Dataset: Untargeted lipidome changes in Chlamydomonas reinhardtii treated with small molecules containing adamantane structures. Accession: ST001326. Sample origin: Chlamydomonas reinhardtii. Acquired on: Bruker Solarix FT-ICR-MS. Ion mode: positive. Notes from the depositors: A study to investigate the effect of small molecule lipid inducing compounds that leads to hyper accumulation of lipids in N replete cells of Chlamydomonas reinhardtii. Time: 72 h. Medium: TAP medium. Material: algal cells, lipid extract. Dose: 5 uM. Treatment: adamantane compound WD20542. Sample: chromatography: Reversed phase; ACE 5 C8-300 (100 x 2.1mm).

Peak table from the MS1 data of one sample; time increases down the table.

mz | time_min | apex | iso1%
380.747 | 26.59 | 2.9e6 | -
1493.681 | 26.59 | 2.8e6 | 89
841.675 | 26.59 | 2.7e6 | -
818.686 | 26.59 | 2.2e6 | -
245.187 | 26.61 | 6.4e6 | -
760.248 | 26.61 | 3.8e6 | -
380.826 | 26.61 | 2.3e6 | -
735.088 | 26.61 | 2.1e6 | -
1491.088 | 26.61 | 1.9e6 | -
245.181 | 26.62 | 8.2e6 | -
183.896 | 26.62 | 8.1e6 | -
782.546 | 26.62 | 4.6e6 | 49
735.262 | 26.62 | 4.5e6 | -
1443.087 | 26.62 | 2.3e6 | 62
183.905 | 26.63 | 8.3e6 | -
1940.467 | 26.63 | 4.6e6 | -
840.672 | 26.63 | 4.1e6 | -
1605.233 | 26.63 | 3.5e6 | 109
1468.405 | 26.63 | 3.0e6 | 89
734.271 | 26.64 | 4.2e6 | 55
734.203 | 26.64 | 3.0e6 | -
734.736 | 26.65 | 7.5e6 | -
762.497 | 26.65 | 7.2e6 | -
253.557 | 26.65 | 6.5e6 | 26
761.652 | 26.65 | 6.0e6 | 29
761.711 | 26.65 | 5.2e6 | -
1608.252 | 26.65 | 4.9e6 | -
190.161 | 26.65 | 4.8e6 | -
253.526 | 26.65 | 3.3e6 | -
1494.291 | 26.65 | 3.3e6 | -
190.165 | 26.65 | 3.2e6 | -
1609.228 | 26.65 | 3.0e6 | -
183.668 | 26.65 | 2.9e6 | -
891.710 | 26.65 | 2.5e6 | -
761.831 | 26.65 | 2.1e6 | 66
892.764 | 26.65 | 2.0e6 | -
890.739 | 26.66 | 6.7e6 | 61
736.675 | 26.66 | 4.8e6 | -
245.176 | 26.66 | 2.8e6 | -
856.706 | 26.66 | 2.3e6 | -
893.702 | 26.67 | 6.6e6 | -
183.915 | 26.67 | 6.2e6 | -
1633.224 | 26.67 | 2.4e6 | 82
1607.247 | 26.68 | 5.4e6 | -
1472.121 | 26.68 | 4.5e6 | -
855.707 | 26.68 | 2.6e6 | -
381.317 | 26.68 | 1.9e6 | -
380.834 | 26.69 | 6.7e6 | -
1497.072 | 26.69 | 5.1e6 | -
761.303 | 26.69 | 4.1e6 | -
782.554 | 26.69 | 3.6e6 | -
253.519 | 26.69 | 3.5e6 | -
253.870 | 26.69 | 2.0e6 | -
1610.211 | 26.69 | 1.9e6 | -
734.068 | 26.71 | 5.5e6 | -
893.501 | 26.71 | 2.1e6 | -
841.644 | 26.71 | 2.0e6 | -
866.753 | 26.71 | 2.0e6 | -
1522.091 | 26.71 | 2.0e6 | -
734.997 | 26.71 | 2.0e6 | -
1467.409 | 26.72 | 5.6e6 | 173
1469.887 | 26.72 | 5.2e6 | -
1490.046 | 26.72 | 4.9e6 | 96
708.558 | 26.72 | 3.4e6 | -
1493.895 | 26.72 | 3.2e6 | 89
888.693 | 26.72 | 2.1e6 | -
1493.518 | 26.72 | 1.9e6 | 85
763.567 | 26.73 | 4.7e6 | -
738.573 | 26.73 | 4.2e6 | -
154.416 | 26.73 | 3.2e6 | -
734.887 | 26.73 | 2.5e6 | 116
734.088 | 26.74 | 4.1e6 | -
1469.778 | 26.74 | 4.0e6 | -
1493.780 | 26.74 | 3.8e6 | 101
734.027 | 26.74 | 3.2e6 | -
368.043 | 26.74 | 2.8e6 | -
734.042 | 26.74 | 2.2e6 | -
734.983 | 26.74 | 2.1e6 | -
930.585 | 26.74 | 2.0e6 | -
183.916 | 26.75 | 6.8e6 | -
1468.502 | 26.75 | 6.2e6 | -
396.316 | 26.75 | 5.7e6 | 30
734.819 | 26.75 | 5.4e6 | -
1467.539 | 26.75 | 5.2e6 | -
245.226 | 26.75 | 4.8e6 | -
1469.467 | 26.75 | 3.9e6 | 25
1470.971 | 26.75 | 3.7e6 | -
1468.594 | 26.75 | 3.5e6 | -
736.306 | 26.75 | 3.5e6 | -
734.874 | 26.75 | 3.2e6 | -
367.038 | 26.75 | 3.0e6 | -
396.335 | 26.75 | 2.7e6 | -
154.424 | 26.75 | 2.6e6 | -
735.067 | 26.75 | 2.4e6 | -
733.999 | 26.75 | 2.2e6 | 71
734.929 | 26.75 | 2.2e6 | -
734.942 | 26.75 | 2.0e6 | -
734.847 | 26.76 | 4.3e6 | 44
154.422 | 26.76 | 3.6e6 | -
734.861 | 26.76 | 3.6e6 | -
